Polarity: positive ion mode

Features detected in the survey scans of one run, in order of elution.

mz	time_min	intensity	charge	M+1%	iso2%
506.359	7.06	2.2e4	1	27	6
290.665	7.06	2.2e4	2	29	-
282.673	7.06	1.3e4	2	34	-
323.639	7.06	1.2e4	2	35	-
592.346	7.06	7.2e3	1	41	21
614.338	7.06	6.3e3	1	33	-
294.188	7.06	6.3e3	2	52	-
626.306	7.06	6.3e3	-	-	-
273.670	7.06	4.8e3	2	52	-
535.359	7.06	4.8e3	2	83	-
315.650	7.06	4.6e3	2	46	-
291.681	7.06	3.8e3	-	-	-
283.661	7.06	3.5e3	-	-	-
332.131	7.06	3.1e3	-	-	-
491.795	7.06	3.1e3	2	55	-
290.669	7.06	2.2e4	2	28	-
332.629	7.06	5.2e3	2	42	-
554.334	7.06	4.1e3	2	73	-
311.162	7.06	4.0e3	2	39	-
630.303	7.06	3.4e3	-	-	-
735.421	7.07	5.1e3	1	45	-
600.404	7.07	3.7e3	-	-	-
472.365	7.08	3.5e3	-	-	-
752.519	7.09	3.5e3	-	-	-
538.342	7.10	3.1e3	-	-	-
724.531	7.11	5.6e3	-	-	-
709.493	7.11	3.6e3	-	-	-
385.290	7.11	3.3e3	-	-	-
442.296	7.11	4.2e3	-	-	-
441.298	7.12	1.8e4	-	-	-
143.995	7.12	6.5e3	-	-	-
166.105	7.12	3.7e3	-	-	-
475.280	7.12	3.5e3	1	35	-
261.130	7.13	5.4e3	-	-	-
341.263	7.13	4.3e3	-	-	-
297.238	7.13	4.4e3	-	-	-
148.085	7.13	3.2e3	-	-	-
372.278	7.14	4.4e3	-	-	-
412.777	7.14	4.0e3	-	-	-
344.261	7.14	1.7e4	1	19	-
294.669	7.15	7.9e3	-	-	-
311.257	7.15	4.8e3	1	21	-
329.267	7.15	3.1e3	-	-	-
294.673	7.15	8.0e3	-	-	-
572.369	7.16	1.1e4	1	30	-
450.309	7.16	6.2e3	1	21	-
428.335	7.16	4.8e3	-	-	-
128.018	7.16	4.1e3	-	-	-
345.265	7.16	3.6e3	-	-	-
237.219	7.16	3.1e3	-	-	-
371.766	7.16	6.4e3	2	69	-
437.196	7.16	3.8e3	-	-	-
166.102	7.16	3.3e3	-	-	-
217.104	7.17	6.8e3	-	-	-
215.092	7.17	5.5e3	-	-	-
229.139	7.17	5.4e3	-	-	-
706.528	7.17	4.8e3	1	44	-
472.359	7.17	3.8e3	1	37	-
201.974	7.17	3.0e3	-	-	-
507.271	7.17	1.5e4	-	-	-
167.986	7.18	3.5e3	-	-	-
709.489	7.19	3.7e3	-	-	-
428.339	7.19	3.7e3	-	-	-
409.166	7.20	6.9e3	1	26	-
234.040	7.20	5.7e3	-	-	-
471.140	7.20	3.2e3	-	-	-
325.200	7.20	1.6e4	1	34	26
357.145	7.20	7.0e3	1	22	-
347.195	7.21	1.1e4	1	21	-
267.210	7.21	9.9e3	1	23	-
400.304	7.21	3.5e3	-	-	-
388.392	7.21	6.1e3	1	29	-
422.729	7.21	4.4e3	1	29	-
383.279	7.21	3.5e3	-	-	-
300.289	7.22	2.1e4	1	20	-
567.276	7.22	5.6e3	1	32	-
486.301	7.22	4.9e3	-	-	-
265.163	7.22	4.2e3	-	-	-
812.601	7.22	3.5e3	-	-	-
807.565	7.22	3.1e3	-	-	-
485.302	7.22	2.1e4	2	59	-
445.267	7.22	1.5e4	-	-	-
312.324	7.22	1.1e4	1	19	-
484.251	7.22	9.0e3	-	-	-
550.281	7.22	8.3e3	1	37	-
867.541	7.22	8.0e3	1	43	-
833.586	7.22	4.8e3	-	-	-
463.260	7.22	4.5e3	-	-	-
477.314	7.22	4.2e3	2	59	-
244.651	7.22	4.0e3	2	45	-
666.477	7.22	3.8e3	-	-	-
741.533	7.22	3.6e3	1	69	-
604.432	7.22	3.4e3	-	-	-
282.638	7.22	3.2e3	-	-	-
744.594	7.22	3.1e3	-	-	-
766.570	7.22	3.1e3	-	-	-
522.250	7.23	1.6e4	1	31	45
448.316	7.23	9.7e3	-	-	-
392.290	7.23	6.5e3	1	23	-
768.582	7.23	6.3e3	-	-	-
534.304	7.23	6.1e3	1	37	23
488.538	7.23	6.0e3	-	-	-
261.643	7.23	5.6e3	-	-	-
502.261	7.23	5.6e3	1	24	-
735.414	7.23	5.1e3	1	47	-
969.599	7.23	4.9e3	1	56	-
572.261	7.23	4.4e3	-	-	-
282.140	7.23	4.3e3	-	-	-
467.938	7.23	4.2e3	-	-	-
835.667	7.23	3.9e3	-	-	-
812.615	7.23	3.7e3	-	-	-
244.654	7.23	3.0e3	-	-	-
893.556	7.24	3.8e3	1	52	-
456.403	7.24	8.2e3	1	34	-
253.652	7.24	7.5e3	-	-	-
273.663	7.25	7.1e3	2	51	-
744.579	7.25	3.2e3	-	-	-
444.438	7.25	3.3e3	-	-	-
274.673	7.26	5.2e3	-	-	-
527.318	7.26	4.9e3	-	-	-
104.106	7.26	1.4e4	-	-	-
482.417	7.26	3.7e3	-	-	-
485.113	7.27	1.5e4	-	-	-
486.110	7.27	5.8e3	-	-	-
487.111	7.27	3.8e3	1	29	-
445.121	7.27	3.1e3	1	48	-
526.314	7.27	1.9e4	-	-	-
282.277	7.27	4.5e3	-	-	-
341.304	7.28	5.3e3	-	-	-
142.975	7.29	8.5e3	-	-	-
335.152	7.29	8.3e3	1	24	-
318.182	7.29	3.0e3	-	-	-
301.204	7.29	3.8e3	-	-	-
142.979	7.30	7.9e3	-	-	-
384.306	7.30	3.2e3	-	-	-
751.413	7.30	1.2e4	1	39	-
548.295	7.30	5.3e3	1	26	-
182.961	7.30	3.7e3	-	-	-
514.327	7.31	5.0e3	-	-	-
340.393	7.31	4.7e3	-	-	-
609.380	7.31	3.4e3	-	-	-
184.984	7.32	8.5e3	-	-	-
439.230	7.32	5.0e3	-	-	-
372.278	7.32	4.3e3	-	-	-
548.406	7.32	3.1e3	-	-	-
337.272	7.33	8.4e3	-	-	-
377.266	7.33	6.8e3	1	22	-
706.589	7.33	3.8e3	-	-	-
245.224	7.33	3.7e3	-	-	-
359.243	7.33	3.4e3	-	-	-
263.237	7.33	7.5e3	-	-	-
384.383	7.33	4.7e3	-	-	-
133.062	7.33	4.6e3	-	-	-
166.105	7.33	3.8e3	-	-	-
534.392	7.33	3.1e3	-	-	-
428.334	7.34	5.9e3	1	29	-
355.283	7.34	5.2e3	-	-	-
450.296	7.34	4.9e3	-	-	-
629.551	7.35	3.4e3	-	-	-
733.398	7.35	3.0e3	1	42	-
472.359	7.35	4.2e3	-	-	-
478.328	7.36	5.3e3	1	27	-
345.261	7.36	4.2e3	1	32	-
709.496	7.36	4.0e3	1	26	-
348.286	7.36	3.8e3	-	-	-
311.255	7.36	3.4e3	-	-	-
702.540	7.36	3.3e3	-	-	-
516.392	7.36	3.2e3	-	-	-
399.773	7.37	6.4e3	-	-	-
326.305	7.37	1.7e4	1	24	-
383.203	7.37	3.8e3	-	-	-
359.238	7.37	3.7e3	-	-	-
812.608	7.37	3.6e3	-	-	-
163.097	7.37	3.2e3	-	-	-
327.307	7.38	3.5e3	-	-	-
762.590	7.38	6.9e3	-	-	-
437.194	7.38	4.2e3	-	-	-
362.238	7.38	3.5e3	-	-	-
516.382	7.38	3.1e3	-	-	-
186.980	7.39	3.4e3	-	-	-
305.246	7.39	3.0e3	-	-	-
143.958	7.40	6.9e3	-	-	-
217.104	7.40	7.7e3	-	-	-
166.101	7.40	3.6e3	-	-	-
751.394	7.41	5.6e3	1	49	-
472.363	7.41	4.9e3	-	-	-
234.040	7.41	6.8e3	-	-	-
182.962	7.42	3.7e3	-	-	-
515.357	7.42	3.1e3	-	-	-
514.326	7.42	4.9e3	-	-	-
625.517	7.43	3.3e3	-	-	-
261.130	7.43	5.8e3	-	-	-
146.979	7.45	5.6e3	-	-	-
728.566	7.45	4.3e3	-	-	-
812.615	7.46	5.5e3	-	-	-
582.370	7.46	3.6e3	1	25	-
453.156	7.46	3.4e3	-	-	-
128.060	7.46	3.0e3	-	-	-
351.217	7.46	2.0e4	1	32	15
293.224	7.46	1.1e4	1	28	-
383.166	7.46	8.7e3	1	27	-
329.576	7.46	7.8e3	-	-	-
435.180	7.46	7.6e3	1	31	-
665.466	7.46	7.3e3	-	-	-
269.227	7.46	4.3e3	-	-	-
259.166	7.46	4.3e3	-	-	-
452.168	7.46	3.3e3	-	-	-
115.053	7.46	3.3e3	-	-	-
218.148	7.46	3.1e3	-	-	-
247.167	7.47	4.6e3	-	-	-
717.421	7.47	4.5e3	1	46	-
389.171	7.47	3.7e3	-	-	-
575.507	7.47	3.2e3	-	-	-
518.358	7.47	3.1e3	-	-	-
762.602	7.47	1.0e4	-	-	-
747.606	7.47	3.9e3	1	36	-
480.348	7.48	5.8e3	-	-	-
217.104	7.48	6.6e3	-	-	-
526.308	7.48	5.1e3	-	-	-
383.279	7.48	3.7e3	-	-	-
679.416	7.49	5.7e3	1	45	-
229.143	7.49	5.3e3	-	-	-
606.555	7.49	3.2e3	-	-	-
182.959	7.50	3.6e3	-	-	-
460.271	7.50	3.2e3	-	-	-
384.307	7.50	3.0e3	-	-	-
359.238	7.50	3.5e3	-	-	-
516.386	7.50	3.2e3	1	41	-
310.310	7.51	1.1e4	-	-	-
151.033	7.51	7.6e3	-	-	-
241.883	7.51	7.5e3	-	-	-
280.095	7.51	5.3e3	-	-	-
256.263	7.51	1.4e4	1	16	-
185.115	7.51	5.7e3	-	-	-
215.092	7.51	5.0e3	-	-	-
149.081	7.51	4.9e3	-	-	-
667.526	7.51	3.2e3	1	40	-
399.769	7.52	5.2e3	-	-	-
702.538	7.52	3.2e3	-	-	-
762.591	7.53	1.1e4	-	-	-
370.276	7.54	1.7e4	-	-	-
343.286	7.54	1.7e4	-	-	-
311.151	7.54	1.6e4	1	23	40
352.177	7.54	1.4e4	1	23	42
255.232	7.54	7.1e3	-	-	-
318.225	7.54	6.0e3	1	27	-
378.297	7.54	6.0e3	1	20	-
293.176	7.54	5.2e3	-	-	-
548.381	7.54	3.2e3	-	-	-
219.210	7.54	1.7e4	1	14	-
334.205	7.54	5.5e3	1	19	-
312.150	7.54	3.5e3	-	-	-
400.303	7.55	3.8e3	-	-	-
735.676	7.55	1.2e4	-	-	-
354.282	7.55	4.4e3	-	-	-
455.181	7.56	1.7e4	1	23	-
368.199	7.56	1.7e4	2	42	-
159.075	7.56	1.2e4	-	-	-
714.737	7.56	9.9e3	-	-	-
377.187	7.56	9.8e3	2	47	-
473.416	7.56	6.6e3	-	-	-
325.138	7.56	5.6e3	-	-	-
753.362	7.56	5.5e3	-	-	-
378.182	7.56	4.7e3	-	-	-
529.255	7.56	4.7e3	-	-	-
360.209	7.56	4.2e3	2	65	-
721.185	7.56	1.3e4	-	-	-
804.400	7.56	7.0e3	1	43	-
484.477	7.57	3.8e3	-	-	-
703.846	7.58	6.9e3	-	-	-
667.490	7.58	3.3e3	-	-	-
588.450	7.58	3.1e3	-	-	-
669.416	7.58	1.7e4	1	42	11
834.593	7.58	1.7e4	-	-	-
687.390	7.58	1.6e4	1	42	41
724.520	7.58	1.5e4	-	-	-
605.550	7.58	1.5e4	1	38	-
717.893	7.58	1.5e4	-	-	-
603.534	7.58	1.4e4	1	36	-
739.391	7.58	1.1e4	-	-	-
785.583	7.58	1.1e4	-	-	-
245.224	7.58	1.1e4	-	-	-
790.559	7.58	9.9e3	1	32	36
223.167	7.58	9.6e3	-	-	-
712.452	7.58	9.4e3	1	64	-
131.084	7.58	8.9e3	-	-	-
772.612	7.58	8.4e3	-	-	-
171.116	7.58	8.1e3	-	-	-
249.185	7.58	8.0e3	-	-	-
177.163	7.58	8.0e3	1	19	-
147.043	7.58	7.8e3	-	-	-
135.116	7.58	7.6e3	-	-	-
411.181	7.58	7.4e3	1	27	-
740.482	7.58	7.0e3	-	-	-
191.179	7.58	6.5e3	-	-	-
633.515	7.58	6.2e3	-	-	-
755.374	7.58	6.2e3	1	35	86
161.095	7.58	5.9e3	-	-	-
91.053	7.58	5.8e3	-	-	-
346.271	7.58	5.7e3	-	-	-
592.473	7.58	5.6e3	-	-	-
163.148	7.58	5.5e3	-	-	-
193.122	7.58	5.1e3	-	-	-
149.094	7.58	5.1e3	-	-	-
594.483	7.58	5.1e3	1	26	-
145.100	7.58	5.0e3	-	-	-
575.503	7.58	4.8e3	-	-	-
117.069	7.58	4.8e3	-	-	-
133.100	7.58	4.7e3	-	-	-
614.455	7.58	4.6e3	-	-	-
119.085	7.58	4.5e3	-	-	-
601.521	7.58	4.2e3	1	33	-
173.131	7.58	4.2e3	-	-	-
609.489	7.58	4.2e3	-	-	-
526.315	7.58	3.8e3	-	-	-
213.163	7.58	3.8e3	-	-	-
802.518	7.58	3.7e3	-	-	-
616.467	7.58	3.7e3	-	-	-
700.525	7.58	3.7e3	-	-	-
187.145	7.58	3.6e3	-	-	-
634.526	7.58	3.5e3	-	-	-
157.099	7.58	3.5e3	-	-	-
878.581	7.58	3.4e3	-	-	-
241.194	7.58	3.3e3	-	-	-
181.122	7.58	3.2e3	-	-	-
367.189	7.58	3.2e3	-	-	-
143.085	7.58	3.1e3	-	-	-
207.136	7.59	2.1e4	1	14	-
766.571	7.59	1.9e4	1	28	-
754.537	7.59	1.9e4	1	33	-
627.534	7.59	1.7e4	1	40	29
794.590	7.59	1.6e4	-	-	-
217.158	7.59	1.2e4	-	-	-
744.591	7.59	1.1e4	1	41	-
577.519	7.59	1.1e4	1	35	-
245.227	7.59	1.1e4	1	22	-
128.061	7.59	1.0e4	-	-	-
782.851	7.59	1.0e4	-	-	-
203.178	7.59	1.0e4	1	16	-
115.053	7.59	9.5e3	-	-	-
185.130	7.59	8.6e3	-	-	-
417.199	7.59	7.5e3	1	26	-
816.588	7.59	7.0e3	1	27	-
876.570	7.59	6.9e3	1	45	-
121.100	7.59	6.6e3	-	-	-
437.189	7.59	6.1e3	-	-	-
189.126	7.59	6.0e3	-	-	-
778.547	7.59	5.9e3	-	-	-
175.147	7.59	5.6e3	-	-	-
167.105	7.59	5.5e3	-	-	-
793.550	7.59	5.4e3	-	-	-
105.069	7.59	5.3e3	-	-	-
151.147	7.59	5.3e3	-	-	-
358.162	7.59	5.0e3	-	-	-
625.518	7.59	5.0e3	1	45	-
129.068	7.59	4.8e3	-	-	-
137.132	7.59	4.8e3	-	-	-
599.502	7.59	4.6e3	1	40	-
824.549	7.59	4.4e3	-	-	-
485.186	7.59	3.9e3	-	-	-
515.359	7.59	3.4e3	-	-	-
153.090	7.59	3.3e3	-	-	-
689.559	7.59	3.2e3	1	50	-
264.268	7.59	3.1e3	-	-	-
746.597	7.59	2.0e4	1	35	13
804.549	7.59	2.0e4	1	28	-
184.073	7.59	1.8e4	-	-	-
850.551	7.59	1.4e4	1	38	-
813.683	7.59	1.1e4	1	47	21
732.553	7.59	9.8e3	-	-	-
675.435	7.59	9.5e3	1	41	-
725.830	7.59	7.4e3	-	-	-
209.152	7.59	6.9e3	-	-	-
443.251	7.59	6.3e3	-	-	-
338.340	7.59	5.8e3	-	-	-
271.279	7.59	5.2e3	-	-	-
471.331	7.59	4.1e3	-	-	-
818.597	7.59	4.0e3	-	-	-
776.552	7.59	3.3e3	-	-	-
559.388	7.59	3.1e3	-	-	-
480.344	7.60	1.5e4	1	27	-
774.609	7.60	6.0e3	1	32	-
778.541	7.60	5.5e3	-	-	-
760.868	7.60	4.8e3	-	-	-
502.331	7.60	3.2e3	-	-	-
731.374	7.60	3.2e3	-	-	-
371.265	7.61	7.4e3	-	-	-
425.286	7.61	2.2e4	-	-	-
313.272	7.61	6.4e3	-	-	-
450.286	7.63	6.2e3	-	-	-
149.081	7.63	4.6e3	-	-	-
143.959	7.63	4.1e3	-	-	-
142.984	7.64	3.3e3	-	-	-
109.075	7.64	3.3e3	-	-	-
284.910	7.64	3.1e3	-	-	-
428.335	7.65	4.2e3	-	-	-
383.278	7.65	4.2e3	-	-	-
166.104	7.65	4.2e3	-	-	-
182.961	7.65	3.7e3	-	-	-
174.128	7.65	3.3e3	-	-	-
